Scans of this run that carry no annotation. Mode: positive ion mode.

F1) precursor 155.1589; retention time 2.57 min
[91.054, 163], [92.060, 258], [109.064, 19], [113.963, 26], [121.098, 725], [131.974, 39]
[155.159, 999]

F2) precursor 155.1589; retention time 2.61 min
[91.054, 169], [92.060, 280], [109.064, 22], [113.963, 20], [121.098, 760], [131.974, 30]
[155.159, 999]

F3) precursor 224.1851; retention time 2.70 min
[76.076, 50], [89.113, 45], [155.973, 128], [164.106, 123], [165.089, 64], [166.121, 108]
[177.955, 107], [192.101, 91], [192.134, 48], [200.971, 143], [206.079, 124], [206.117, 999]
[206.152, 159], [219.101, 51]

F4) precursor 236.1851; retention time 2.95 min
[70.006, 206], [82.898, 172], [93.068, 195], [152.042, 999], [154.085, 467], [172.924, 321]
[183.876, 183], [190.084, 220], [191.108, 221], [218.080, 897], [218.117, 676], [218.153, 690]
[231.052, 379]

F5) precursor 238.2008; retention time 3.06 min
[111.095, 101], [154.058, 118], [180.104, 119], [192.100, 136], [194.154, 181], [196.133, 999]
[202.825, 106], [220.006, 106], [220.096, 567], [220.132, 497], [220.169, 429], [224.057, 170]

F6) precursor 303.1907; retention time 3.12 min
[66.898, 292], [78.069, 286], [100.075, 999], [119.883, 309], [121.038, 322], [123.043, 299]
[142.871, 293], [152.025, 338], [175.977, 310], [273.966, 314]

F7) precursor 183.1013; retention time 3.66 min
[95.049, 23], [95.085, 42], [99.044, 93], [119.085, 26], [123.080, 121], [131.974, 23]
[137.059, 36], [137.096, 101], [141.091, 294], [147.081, 25], [155.106, 105], [155.975, 30]
[165.091, 277], [183.103, 999]

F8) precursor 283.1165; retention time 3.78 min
[123.080, 33], [139.037, 39], [179.105, 33], [195.064, 52], [209.078, 43], [222.148, 29]
[223.061, 39], [223.094, 871], [237.112, 29], [247.133, 34], [251.090, 63], [265.106, 83]
[265.139, 91], [283.115, 999]

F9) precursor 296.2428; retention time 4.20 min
[89.022, 107], [119.885, 100], [128.104, 97], [142.824, 95], [202.997, 102], [206.077, 153]
[234.154, 772], [255.031, 222], [273.042, 438], [274.887, 96], [278.104, 184], [278.139, 309]
[278.174, 175], [291.052, 999]

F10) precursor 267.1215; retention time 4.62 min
[207.099, 999], [209.117, 27], [221.115, 23], [231.138, 27], [249.111, 24], [249.148, 71]
[267.120, 504]

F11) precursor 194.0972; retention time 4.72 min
[135.044, 8], [148.120, 17], [149.060, 9], [162.027, 10], [170.973, 12], [176.079, 5]
[176.117, 6], [194.096, 999]

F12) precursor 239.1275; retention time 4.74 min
[161.095, 57], [165.127, 83], [175.112, 82], [179.070, 60], [179.106, 106], [193.122, 240]
[203.107, 80], [207.065, 52], [211.038, 55], [211.075, 60], [211.133, 75], [221.116, 187]
[221.151, 63], [239.125, 999]

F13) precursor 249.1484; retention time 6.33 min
[99.044, 40], [135.080, 29], [149.095, 30], [159.116, 30], [189.090, 44], [189.127, 55]
[191.106, 71], [203.143, 61], [207.100, 28], [207.137, 45], [221.096, 48], [231.102, 34]
[231.137, 157], [249.145, 999]

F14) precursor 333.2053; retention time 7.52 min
[159.117, 67], [173.132, 103], [199.148, 29], [201.164, 24], [203.106, 56], [231.137, 25]
[241.195, 65], [243.210, 98], [259.205, 50], [269.190, 62], [287.200, 110], [291.157, 41]
[315.195, 95], [333.202, 999]

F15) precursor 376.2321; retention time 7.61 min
[81.971, 33], [84.017, 39], [113.059, 999], [139.072, 97], [153.975, 35], [155.068, 198]
[172.070, 96], [197.115, 96], [213.109, 304], [233.294, 34], [295.816, 34], [297.090, 51]
[309.132, 34], [336.386, 33]

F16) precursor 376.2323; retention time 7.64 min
[97.025, 170], [113.059, 296], [139.072, 173], [144.007, 103], [155.067, 982], [172.071, 415]
[197.114, 168], [201.808, 109], [213.109, 999], [222.017, 213], [257.018, 108], [322.663, 102]
[344.188, 154], [358.202, 116]

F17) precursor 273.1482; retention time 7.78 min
[145.065, 655], [145.100, 26], [157.065, 43], [171.081, 49], [173.095, 27], [185.131, 26]
[189.090, 27], [213.125, 32], [227.143, 191], [227.178, 36], [245.098, 58], [255.138, 69]
[255.174, 93], [273.145, 999]

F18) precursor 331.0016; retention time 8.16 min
[98.984, 999], [100.988, 27], [116.994, 103], [140.010, 24], [174.991, 68], [176.989, 163]
[181.085, 28], [271.167, 30], [301.177, 45], [313.178, 35]

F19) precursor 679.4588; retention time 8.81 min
[79.085, 28], [96.040, 28], [128.073, 29], [143.851, 29], [151.075, 29], [164.992, 30]
[267.086, 33], [274.130, 31], [290.877, 37], [373.244, 35], [389.054, 28], [417.287, 34]
[606.836, 32], [679.461, 999]

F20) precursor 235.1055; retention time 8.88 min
[111.053, 192], [151.039, 496], [152.042, 24], [235.106, 999]

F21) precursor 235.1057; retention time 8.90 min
[111.053, 173], [151.039, 465], [152.042, 10], [235.106, 999]

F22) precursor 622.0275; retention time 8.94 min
[62.036, 51], [77.093, 65], [157.893, 55], [162.876, 51], [178.215, 58], [241.252, 54]
[292.868, 56], [322.121, 60], [336.188, 56], [363.735, 56], [477.984, 128], [540.002, 241]
[558.008, 102], [622.026, 999]

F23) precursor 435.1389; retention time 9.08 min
[95.085, 26], [107.085, 33], [159.116, 24], [229.030, 55], [271.076, 49], [351.068, 37]
[369.080, 75], [371.095, 32], [389.107, 243], [394.112, 119], [407.117, 899], [412.123, 999]
[430.133, 838], [435.142, 179]

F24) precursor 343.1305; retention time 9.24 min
[81.070, 8], [95.085, 8], [105.033, 6], [109.100, 8], [115.086, 9], [119.085, 6]
[125.096, 7], [197.833, 6], [254.246, 8], [283.170, 17], [325.179, 7], [325.216, 12]
[325.254, 7], [343.131, 999]

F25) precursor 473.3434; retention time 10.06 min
[473.286, 146], [473.343, 999]

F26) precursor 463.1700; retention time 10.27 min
[95.085, 37], [109.101, 28], [133.064, 36], [145.101, 21], [395.096, 30], [397.112, 109]
[403.320, 88], [417.136, 179], [422.140, 75], [435.148, 999], [440.153, 578], [458.164, 524]
[459.184, 30], [463.170, 100]

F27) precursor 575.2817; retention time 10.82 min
[275.161, 10], [445.292, 14], [455.333, 32], [456.334, 5], [495.324, 11], [575.282, 999]

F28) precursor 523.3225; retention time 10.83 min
[159.067, 59], [181.047, 66], [265.251, 26], [305.244, 30], [365.265, 296], [366.268, 55]
[381.299, 194], [382.302, 41], [403.281, 181], [404.284, 37], [463.301, 999], [464.305, 277]
[523.315, 544]

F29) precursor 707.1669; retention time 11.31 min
[97.091, 41], [137.988, 57], [199.221, 42], [209.218, 41], [211.093, 43], [283.261, 64]
[395.270, 66], [401.170, 61], [423.197, 149], [432.342, 41], [519.361, 104], [533.373, 105]
[586.191, 43], [707.168, 999]

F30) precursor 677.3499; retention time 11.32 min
[195.099, 257], [211.093, 324], [227.127, 137], [249.109, 67], [421.218, 631], [422.222, 142]
[467.371, 166], [468.374, 61], [483.365, 67], [489.354, 627], [490.357, 217], [505.348, 648]
[506.352, 218], [677.347, 999]

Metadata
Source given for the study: environmental samples
Instrument: LTQ Orbitrap Elite
Sample: latitude and longitude as deposited: 32.87 N, 117.25 W; setting: coastal air; method: LC-MS/MS positive mode, LTQ Orbitrap Elite; material: aerosol
Data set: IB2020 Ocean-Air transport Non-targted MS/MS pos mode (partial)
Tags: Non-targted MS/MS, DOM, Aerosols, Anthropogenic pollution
